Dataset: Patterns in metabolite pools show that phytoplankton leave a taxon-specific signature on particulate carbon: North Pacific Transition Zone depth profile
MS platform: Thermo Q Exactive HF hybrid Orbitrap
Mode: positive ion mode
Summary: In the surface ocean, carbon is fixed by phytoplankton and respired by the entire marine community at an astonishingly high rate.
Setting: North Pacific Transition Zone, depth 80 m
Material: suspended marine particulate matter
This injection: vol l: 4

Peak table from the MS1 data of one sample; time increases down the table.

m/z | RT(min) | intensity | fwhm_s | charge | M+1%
163.087 | 7.55 | 5.7e4 | 148 | - | -
179.093 | 7.55 | 5.0e4 | 59 | - | -
97.065 | 7.55 | 4.5e4 | 41 | - | -
152.118 | 7.55 | 4.2e4 | 15 | - | -
392.205 | 7.55 | 4.2e4 | 10 | - | -
428.275 | 7.57 | 5.0e4 | 38 | - | -
96.081 | 7.58 | 5.1e4 | 75 | - | -
99.092 | 7.58 | 4.8e4 | 145 | - | -
339.228 | 7.60 | 5.9e4 | 15 | - | -
181.097 | 7.60 | 5.7e4 | 44 | - | -
422.184 | 7.60 | 5.4e4 | 43 | - | -
115.095 | 7.60 | 3.8e4 | 6 | - | -
183.076 | 7.62 | 1.8e5 | 18 | - | -
231.124 | 7.62 | 5.2e4 | 66 | - | -
90.055 | 7.62 | 5.2e4 | 123 | - | -
102.034 | 7.62 | 4.2e4 | 9 | - | -
154.061 | 7.62 | 4.0e4 | 8 | - | -
95.086 | 7.62 | 3.7e4 | 15 | - | -
152.057 | 7.63 | 1.4e5 | 15 | - | -
210.112 | 7.63 | 5.3e4 | 17 | - | -
143.154 | 7.65 | 3.5e4 | 19 | - | -
256.263 | 7.65 | 3.3e4 | 8 | - | -
382.200 | 7.66 | 5.3e4 | 116 | - | -
294.097 | 7.66 | 5.0e4 | 31 | - | -
232.119 | 7.66 | 5.0e4 | 66 | - | -
208.108 | 7.66 | 3.3e4 | 7 | - | -
159.076 | 7.66 | 3.1e4 | 17 | - | -
357.098 | 7.68 | 5.5e4 | 12 | - | -
153.139 | 7.68 | 3.4e4 | 45 | - | -
190.107 | 7.69 | 1.6e5 | 87 | - | -
176.092 | 7.71 | 1.0e5 | 21 | - | -
158.154 | 7.71 | 1.0e5 | 43 | - | -
243.593 | 7.71 | 5.8e4 | 44 | - | -
109.101 | 7.71 | 5.2e4 | 38 | - | -
339.608 | 7.71 | 4.9e4 | 9 | - | -
485.132 | 7.71 | 4.6e4 | 27 | - | -
397.912 | 7.71 | 4.6e4 | 25 | - | -
182.081 | 7.71 | 4.0e4 | 14 | - | -
113.035 | 7.71 | 3.8e4 | 9 | - | -
107.049 | 7.71 | 3.7e4 | 5 | - | -
